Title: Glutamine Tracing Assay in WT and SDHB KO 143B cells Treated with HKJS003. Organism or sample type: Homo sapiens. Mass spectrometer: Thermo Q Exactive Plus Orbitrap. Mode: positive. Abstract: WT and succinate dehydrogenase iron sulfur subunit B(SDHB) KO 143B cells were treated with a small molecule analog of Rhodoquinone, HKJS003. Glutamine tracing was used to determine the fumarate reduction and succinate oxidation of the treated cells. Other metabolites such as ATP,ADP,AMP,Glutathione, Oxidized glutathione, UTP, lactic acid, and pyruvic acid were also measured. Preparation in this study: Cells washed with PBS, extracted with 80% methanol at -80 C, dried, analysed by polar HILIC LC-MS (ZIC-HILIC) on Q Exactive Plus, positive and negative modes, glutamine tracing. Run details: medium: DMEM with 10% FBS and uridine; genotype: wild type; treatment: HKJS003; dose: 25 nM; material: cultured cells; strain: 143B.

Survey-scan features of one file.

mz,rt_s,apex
426.991,551,6.1e4
109.029,551,4.8e4
145.063,552,3.7e5
126.055,552,2.2e5
325.056,552,1.7e5
194.085,552,1.7e5
251.127,552,1.2e5
616.152,552,1.2e5
340.028,552,1.1e5
757.089,552,1.0e5
127.039,552,7.1e4
112.051,552,6.2e4
259.113,552,4.4e4
760.584,552,4.0e4
260.053,554,1.7e5
105.045,554,9.2e4
450.067,554,7.8e4
75.103,554,5.7e4
239.032,554,4.7e4
257.153,554,4.0e4
192.102,554,3.8e4
164.144,554,3.6e4
131.156,554,3.5e4
652.053,555,1.0e5
179.049,555,6.2e4
171.102,555,5.8e4
197.154,555,4.0e4
91.054,557,7.2e4
261.079,557,6.3e4
280.163,557,4.8e4
159.100,557,4.2e4
216.160,557,4.1e4
232.170,557,4.1e4
221.075,557,3.9e4
165.102,557,3.7e4
288.147,558,1.6e5
214.969,558,1.2e5
241.031,558,1.2e5
284.127,558,7.1e4
376.053,558,6.7e4
276.119,558,6.1e4
283.130,558,5.7e4
185.128,558,4.9e4
231.098,560,2.4e5
279.686,560,9.7e4
191.066,560,8.0e4
389.121,560,6.5e4
262.103,560,6.0e4
687.201,560,5.4e4
561.198,560,5.2e4
275.171,561,2.6e5
156.991,561,2.2e5
196.010,561,2.0e5
207.059,561,6.7e4
256.068,561,5.6e4
157.074,561,4.8e4
365.105,561,3.7e4
526.432,561,3.6e4
280.150,562,3.4e5
259.129,562,1.6e5
281.153,562,1.3e5
482.188,562,1.1e5
278.136,562,8.5e4
347.167,562,5.9e4
180.045,562,4.6e4
436.075,562,4.5e4
305.981,562,3.8e4
199.185,562,2.9e4
304.138,564,3.8e5
225.173,564,2.7e5
330.073,564,2.0e5
112.112,564,1.7e5
315.095,564,1.7e5
283.153,564,1.6e5
222.029,564,1.3e5
312.178,564,1.1e5
176.069,564,9.9e4
228.037,564,9.3e4
284.033,564,9.0e4
336.087,564,8.3e4
203.223,564,7.3e4
320.112,564,6.4e4
281.111,564,6.3e4
302.131,564,6.2e4
401.139,564,5.9e4
124.044,564,5.8e4
190.993,564,5.4e4
235.093,564,5.2e4
93.045,564,4.5e4
114.055,564,4.2e4
128.082,564,3.7e4
204.134,565,4.0e5
250.051,565,2.4e5
101.108,565,2.4e5
284.172,565,1.6e5
321.103,565,1.2e5
158.986,565,8.6e4
326.120,565,4.7e4
198.017,565,4.1e4
174.113,565,4.1e4
